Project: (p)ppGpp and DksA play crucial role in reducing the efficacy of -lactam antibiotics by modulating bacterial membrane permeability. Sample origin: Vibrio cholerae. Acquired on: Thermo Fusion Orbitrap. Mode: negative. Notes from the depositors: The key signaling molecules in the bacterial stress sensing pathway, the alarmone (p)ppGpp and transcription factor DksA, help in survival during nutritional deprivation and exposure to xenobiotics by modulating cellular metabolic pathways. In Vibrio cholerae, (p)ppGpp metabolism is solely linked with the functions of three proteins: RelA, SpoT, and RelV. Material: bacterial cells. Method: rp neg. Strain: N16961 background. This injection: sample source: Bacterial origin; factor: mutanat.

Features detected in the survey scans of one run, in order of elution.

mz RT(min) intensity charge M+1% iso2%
142.9924 6.16 3.2e3 - - -
598.8543 6.16 3.0e3 - - -
460.8559 6.19 6.0e3 - - -
90.7736 6.19 4.9e3 - - -
385.8737 6.19 4.8e3 - - -
102.9332 6.19 4.2e3 - - -
243.9470 6.19 4.1e3 - - -
254.9897 6.19 4.0e3 - - -
145.9416 6.19 3.8e3 - - -
141.0186 6.19 3.2e3 - - -
241.8995 6.19 3.2e3 - - -
88.9879 6.19 3.0e3 - - -
172.8320 6.22 5.8e3 - - -
777.0796 6.22 5.0e3 - - -
316.8748 6.22 4.7e3 - - -
428.8718 6.22 3.4e3 - - -
158.0458 6.22 3.2e3 - - -
185.1183 6.22 3.0e3 - - -
427.2201 6.25 1.5e4 - - -
91.0143 6.25 1.5e4 - - -
201.0769 6.25 6.2e3 - - -
174.8289 6.25 5.8e3 - - -
188.9331 6.25 5.5e3 - - -
298.8876 6.25 3.7e3 - - -
187.9344 6.25 3.7e3 - - -
76.9878 6.25 3.2e3 - - -
392.8685 6.28 6.1e3 - - -
306.9243 6.28 3.9e3 - - -
334.9974 6.28 3.9e3 - - -
279.8668 6.28 3.4e3 - - -
248.8873 6.28 3.3e3 - - -
415.2200 6.31 2.3e4 - - -
175.0611 6.31 2.3e4 - - -
320.8865 6.31 5.8e3 - - -
521.8551 6.31 4.1e3 - - -
222.9474 6.31 3.5e3 - - -
243.1715 6.34 1.6e4 - - -
511.8531 6.34 6.2e3 - - -
133.0141 6.34 4.4e3 - - -
199.0976 6.34 4.2e3 - - -
146.9438 6.34 4.1e3 - - -
126.9791 6.34 3.7e3 - - -
511.7925 6.37 5.0e3 - - -
476.8747 6.37 4.1e3 - - -
146.0457 6.37 3.8e3 - - -
130.9790 6.37 3.4e3 - - -
361.8723 6.37 3.2e3 - - -
595.8596 6.37 3.0e3 - - -
152.9784 6.40 1.9e4 - - -
508.8767 6.40 4.2e3 - - -
143.1076 6.40 3.9e3 - - -
169.0506 6.40 3.2e3 - - -
227.0133 6.43 3.2e4 - - -
173.1182 6.43 5.5e3 - - -
191.8551 6.43 5.3e3 - - -
302.9911 6.43 4.4e3 - - -
343.8675 6.43 3.7e3 - - -
128.9594 6.46 3.1e4 - - -
475.8375 6.46 5.3e3 - - -
100.0038 6.46 4.8e3 - - -
360.8581 6.46 4.0e3 - - -
367.0035 6.46 3.8e3 - - -
115.0147 6.46 3.8e3 - - -
187.8735 6.46 3.4e3 - - -
250.1450 6.46 3.1e3 - - -
218.9635 6.46 3.0e3 - - -
365.8493 6.46 2.7e3 - - -
640.8393 6.46 2.7e3 - - -
129.0556 6.49 2.5e4 - - -
230.9559 6.49 2.1e4 - - -
832.0774 6.49 1.5e4 - - -
415.5350 6.49 1.3e4 - - -
850.0878 6.49 1.0e4 - - -
73.0293 6.49 3.6e3 - - -
672.3579 6.52 1.8e4 - - -
211.9181 6.52 9.3e3 - - -
227.9668 6.52 4.3e3 - - -
485.8872 6.52 4.1e3 - - -
235.9088 6.52 3.7e3 - - -
130.9575 6.52 3.4e3 - - -
617.2253 6.52 3.2e3 - - -
535.0848 6.52 3.1e3 - - -
114.9897 6.55 9.6e3 - - -
185.9112 6.55 3.4e3 - - -
272.9123 6.55 3.3e3 - - -
269.2125 6.55 3.1e3 - - -
622.8785 6.55 3.1e3 - - -
253.9189 6.55 2.8e3 - - -
172.9412 6.55 2.5e3 - - -
496.8595 6.55 2.3e3 - - -
184.9503 6.58 4.2e3 - - -
102.9334 6.58 3.8e3 - - -
616.8613 6.58 2.9e3 - - -
437.8488 6.58 2.7e3 - - -
163.0400 6.61 1.5e4 - - -
142.0508 6.61 9.2e3 - - -
358.1986 6.61 8.4e3 - - -
153.0192 6.61 4.9e3 - - -
158.0458 6.61 3.4e3 - - -
332.1618 6.63 2.6e4 - - -
163.9287 6.63 4.9e3 - - -
364.8781 6.63 4.3e3 - - -
165.8943 6.63 3.5e3 - - -
96.9599 6.66 2.4e4 - - -
90.9952 6.66 1.0e4 - - -
737.0967 6.66 6.3e3 - - -
456.8788 6.66 4.5e3 - - -
525.8671 6.66 3.0e3 - - -
330.2037 6.69 1.2e4 - - -
387.8764 6.69 4.2e3 - - -
219.9516 6.72 7.3e3 - - -
201.8893 6.72 6.6e3 - - -
199.0976 6.72 6.4e3 - - -
243.9471 6.72 4.0e3 - - -
352.9880 6.72 4.0e3 - - -
267.0100 6.72 3.9e3 - - -
596.6664 6.72 3.9e3 - - -
90.9526 6.72 3.5e3 - - -
299.9312 6.72 3.4e3 - - -
159.0662 6.75 3.4e4 - - -
141.0556 6.75 2.4e4 - - -
90.7729 6.75 7.6e3 - - -
143.0712 6.78 1.1e4 - - -
192.9589 6.78 7.3e3 - - -
126.9791 6.78 4.6e3 - - -
140.0352 6.78 4.2e3 - - -
286.1774 6.78 4.0e3 - - -
498.9160 6.78 3.9e3 - - -
289.9343 6.78 3.2e3 - - -
271.8350 6.78 2.9e3 - - -
169.0506 6.78 2.7e3 - - -
113.0606 6.81 9.0e3 - - -
114.9896 6.81 7.3e3 - - -
789.0586 6.81 5.2e3 - - -
420.8414 6.81 3.8e3 - - -
234.9119 6.81 3.8e3 - - -
803.5354 6.81 3.7e3 - - -
444.8911 6.81 3.3e3 - - -
154.9924 6.81 3.2e3 - - -
196.9470 6.81 2.4e3 - - -
222.9496 6.84 5.7e3 - - -
548.8737 6.87 5.8e3 - - -
416.8469 6.90 5.9e3 - - -
324.8811 6.90 5.2e3 - - -
438.5842 6.90 5.2e3 - - -
344.1828 6.93 1.9e4 - - -
524.6267 6.93 6.1e3 - - -
136.8630 6.93 5.7e3 - - -
644.8512 6.93 4.0e3 - - -
154.0145 6.96 1.5e4 - - -
367.9186 6.96 5.5e3 - - -
193.0354 6.96 5.3e3 - - -
187.9344 6.96 5.1e3 - - -
232.9446 6.96 3.1e3 - - -
357.8898 6.96 2.9e3 - - -
159.9792 6.99 1.5e4 - - -
91.0114 6.99 1.1e4 - - -
135.0311 6.99 4.6e3 - - -
385.9390 6.99 3.9e3 - - -
396.9216 6.99 3.7e3 - - -
169.0869 6.99 3.6e3 - - -
133.0141 6.99 3.4e3 - - -
456.8616 6.99 3.3e3 - - -
516.2678 7.02 2.0e4 - - -
593.8542 7.02 3.2e3 - - -
130.9574 7.02 2.9e3 - - -
389.8924 7.02 2.8e3 - - -
155.0712 7.05 5.2e3 - - -
201.0769 7.05 4.3e3 - - -
387.8765 7.05 3.8e3 - - -
656.8854 7.05 3.8e3 - - -
131.9799 7.05 2.8e3 - - -
165.0192 7.08 2.5e4 - - -
148.9701 7.08 2.2e4 - - -
90.9954 7.08 1.2e4 - - -
179.9362 7.08 5.5e3 - - -
507.8757 7.08 4.8e3 - - -
547.8568 7.08 4.5e3 - - -
553.8746 7.08 4.5e3 - - -
536.8844 7.08 3.9e3 - - -
218.9824 7.08 3.5e3 - - -
222.9500 7.08 3.4e3 - - -
146.0457 7.08 2.8e3 - - -
103.0399 7.11 1.3e4 - - -
178.9489 7.11 8.8e3 - - -
598.8540 7.11 4.3e3 - - -
159.9862 7.11 3.5e3 - - -
270.9710 7.11 3.4e3 - - -
253.9190 7.11 3.2e3 - - -
230.9000 7.11 3.2e3 - - -
330.2037 7.14 3.3e4 - - -
435.9061 7.14 4.5e3 - - -
306.9242 7.14 3.4e3 - - -
207.0121 7.17 2.8e4 - - -
401.2408 7.17 2.2e4 - - -
140.9860 7.17 1.7e4 - - -
272.9123 7.17 5.2e3 - - -
485.8873 7.17 5.1e3 - - -
424.9116 7.17 4.0e3 - - -
193.9520 7.17 3.9e3 - - -
269.2124 7.17 3.9e3 - - -
168.9893 7.20 2.6e4 - - -
168.8362 7.20 1.7e4 - - -
91.0117 7.20 1.2e4 - - -
365.8838 7.20 4.6e3 - - -
402.8703 7.20 4.3e3 - - -
152.9967 7.20 3.5e3 - - -
85.0293 7.20 3.0e3 - - -
448.1680 7.23 1.6e4 - - -
91.0137 7.23 1.4e4 - - -
443.1763 7.23 1.1e4 - - -
444.2467 7.25 2.3e4 - - -
103.0035 7.25 5.2e3 - - -
215.0925 7.25 5.0e3 - - -
146.9874 7.25 4.8e3 - - -
498.9162 7.25 4.3e3 - - -
181.9766 7.25 3.9e3 - - -
212.9792 7.28 1.3e4 - - -
429.2356 7.28 5.6e3 - - -
307.8961 7.28 4.0e3 - - -
617.2253 7.28 3.1e3 - - -
154.9741 7.31 2.7e4 - - -
167.0349 7.31 9.7e3 - - -
114.0195 7.31 4.4e3 - - -
128.9496 7.31 4.0e3 - - -
90.9525 7.31 2.4e3 - - -
378.1674 7.34 1.3e4 - - -
187.0612 7.34 8.0e3 - - -
480.8863 7.34 6.1e3 - - -
98.9390 7.34 2.7e3 - - -
251.0596 7.37 5.9e3 - - -
165.9398 7.37 4.0e3 - - -
201.8893 7.37 3.3e3 - - -
884.5106 7.40 2.1e4 - - -
155.0097 7.40 7.2e3 - - -
299.9312 7.40 3.8e3 - - -
428.8715 7.40 3.2e3 - - -
328.2244 7.43 1.3e4 - - -
114.9896 7.43 8.1e3 - - -
127.0011 7.43 4.7e3 - - -
218.9635 7.43 4.0e3 - - -
126.8808 7.43 3.9e3 - - -
629.3156 7.46 2.3e4 - - -
186.1135 7.46 1.7e4 - - -
186.9823 7.46 3.7e3 - - -
181.9174 7.49 1.0e4 - - -
406.1622 7.49 8.1e3 - - -
172.9579 7.49 7.3e3 - - -
213.0153 7.49 7.1e3 - - -
146.9875 7.49 5.4e3 - - -
270.9710 7.49 4.5e3 - - -
316.8748 7.49 4.4e3 - - -
413.8815 7.49 3.9e3 - - -
507.8759 7.52 4.9e3 - - -
165.0556 7.55 3.1e4 - - -
90.9926 7.55 1.6e4 - - -
230.9000 7.55 6.3e3 - - -
233.8612 7.55 5.4e3 - - -
417.8999 7.55 5.3e3 - - -
338.9889 7.55 4.4e3 - - -
345.8939 7.55 3.3e3 - - -
179.0349 7.58 1.3e4 - - -
570.3147 7.58 1.2e4 - - -
225.9267 7.58 9.2e3 - - -
289.9344 7.58 4.9e3 - - -
73.0293 7.58 3.4e3 - - -
100.0038 7.58 3.2e3 - - -
340.2244 7.61 1.1e4 - - -
332.9222 7.61 8.1e3 - - -
276.9240 7.61 7.7e3 - - -
357.8897 7.61 4.7e3 - - -
150.9987 7.61 4.7e3 - - -
127.0763 7.61 4.0e3 - - -
182.8966 7.61 3.8e3 - - -
396.9214 7.61 3.6e3 - - -
91.2349 7.64 6.6e3 - - -
174.8289 7.64 6.1e3 - - -
470.3350 7.64 5.3e3 - - -
231.9436 7.67 1.4e4 - - -
264.9916 7.67 6.2e3 - - -
154.9327 7.67 5.4e3 - - -
249.9051 7.67 5.3e3 - - -
159.9862 7.67 3.7e3 - - -
260.0600 7.70 1.9e4 - - -
233.0025 7.70 8.3e3 - - -
162.9398 7.70 6.1e3 - - -
200.9980 7.70 5.7e3 - - -
176.9603 7.70 5.3e3 - - -
339.8779 7.70 4.0e3 - - -
182.9886 7.73 3.6e4 - - -
144.0454 7.73 1.8e4 - - -
91.0142 7.73 1.4e4 - - -
285.0006 7.73 9.4e3 - - -
149.0030 7.73 4.8e3 - - -
536.8846 7.73 4.3e3 - - -
401.8529 7.73 4.2e3 - - -
500.8533 7.73 3.6e3 - - -
455.8642 7.73 3.3e3 - - -
113.0005 7.73 3.1e3 - - -
769.3855 7.76 3.0e4 2 76 -
219.0306 7.76 1.4e4 - - -
204.9567 7.76 9.2e3 - - -
358.1986 7.79 2.6e4 - - -
228.9941 7.79 1.8e4 - - -
195.0639 7.79 1.7e4 - - -
245.9844 7.79 7.4e3 - - -
479.8691 7.79 6.3e3 - - -
138.0195 7.82 2.4e4 - - -
175.9594 7.82 1.2e4 - - -
199.0434 7.82 8.3e3 - - -
344.9115 7.82 7.2e3 - - -
178.9937 7.82 6.2e3 - - -
290.9712 7.82 6.2e3 - - -
438.8741 7.82 5.3e3 - - -
873.4219 7.85 3.1e4 - - -
157.0869 7.85 9.1e3 - - -
205.0294 7.85 6.6e3 - - -
277.9907 7.85 6.0e3 - - -
147.9700 7.85 5.6e3 - - -
325.0528 7.85 5.1e3 - - -
275.0159 7.85 4.8e3 - - -
297.0169 7.85 4.6e3 - - -
126.9791 7.85 4.2e3 - - -
372.2143 7.88 2.4e4 - - -
90.9931 7.88 1.7e4 - - -
196.9843 7.88 1.3e4 - - -
146.9439 7.88 5.0e3 - - -
199.0000 7.90 1.6e4 - - -
168.0301 7.90 1.5e4 - - -
147.9628 7.90 1.4e4 - - -
127.0763 7.90 1.0e4 - - -
315.8777 7.90 6.7e3 - - -
364.8780 7.90 6.0e3 - - -
476.8747 7.90 6.0e3 - - -
667.8587 7.90 4.7e3 - - -
242.9898 7.93 7.7e3 - - -
299.0162 7.93 6.1e3 - - -
320.8866 7.93 6.0e3 - - -
150.9988 7.93 4.9e3 - - -
381.8681 7.93 4.9e3 - - -
155.0712 7.93 4.1e3 - - -
267.0100 7.96 7.4e3 - - -
302.8993 7.96 6.1e3 - - -
530.8668 7.96 5.9e3 - - -
169.0081 7.96 5.4e3 - - -
271.0212 7.96 3.9e3 - - -
269.1033 7.99 2.1e4 - - -
223.0200 7.99 1.9e4 - - -
91.0143 7.99 1.4e4 - - -
269.0056 7.99 9.2e3 - - -
369.9023 7.99 5.1e3 - - -
413.8814 7.99 4.4e3 - - -
236.9296 7.99 4.2e3 - - -
289.0119 8.02 1.1e4 - - -
288.9367 8.02 8.6e3 - - -
224.9991 8.02 8.6e3 - - -
367.9187 8.02 5.5e3 - - -
424.9115 8.02 5.2e3 - - -
128.9495 8.02 4.4e3 - - -
286.9963 8.05 2.3e4 - - -
208.9366 8.05 1.7e4 - - -
392.1831 8.05 8.3e3 - - -
480.8864 8.05 7.6e3 - - -
176.9602 8.05 4.7e3 - - -
171.1026 8.05 4.7e3 - - -
311.0161 8.05 4.7e3 - - -
216.9930 8.08 1.5e4 - - -
254.9899 8.08 1.2e4 - - -
191.0137 8.08 9.4e3 - - -
159.1025 8.08 6.3e3 - - -
103.9764 8.08 5.5e3 - - -
152.9968 8.11 1.6e4 - - -
188.9980 8.11 1.4e4 - - -
221.0043 8.11 1.4e4 - - -
317.0069 8.11 1.1e4 - - -
162.9987 8.11 1.1e4 - - -
94.9249 8.11 8.1e3 - - -
260.0046 8.11 6.4e3 - - -
370.8867 8.11 6.0e3 - - -
260.9803 8.11 5.8e3 - - -
461.8816 8.11 5.3e3 - - -
614.2739 8.11 4.4e3 - - -
333.1112 8.14 2.8e4 - - -
548.2002 8.14 1.5e4 - - -
183.0051 8.14 1.5e4 - - -
207.0050 8.14 1.5e4 - - -
329.0068 8.14 7.0e3 - - -
243.9471 8.14 4.7e3 - - -
492.8992 8.14 4.2e3 - - -
211.0000 8.17 2.5e4 - - -
294.9821 8.17 2.4e4 - - -
230.9874 8.17 1.5e4 - - -
173.0031 8.17 9.4e3 - - -
154.9924 8.17 8.5e3 - - -
228.9636 8.17 8.4e3 - - -
576.8638 8.17 6.6e3 - - -
444.8912 8.17 6.0e3 - - -
418.9160 8.20 1.6e4 - - -
317.1145 8.20 1.5e4 - - -
292.0064 8.20 1.2e4 - - -
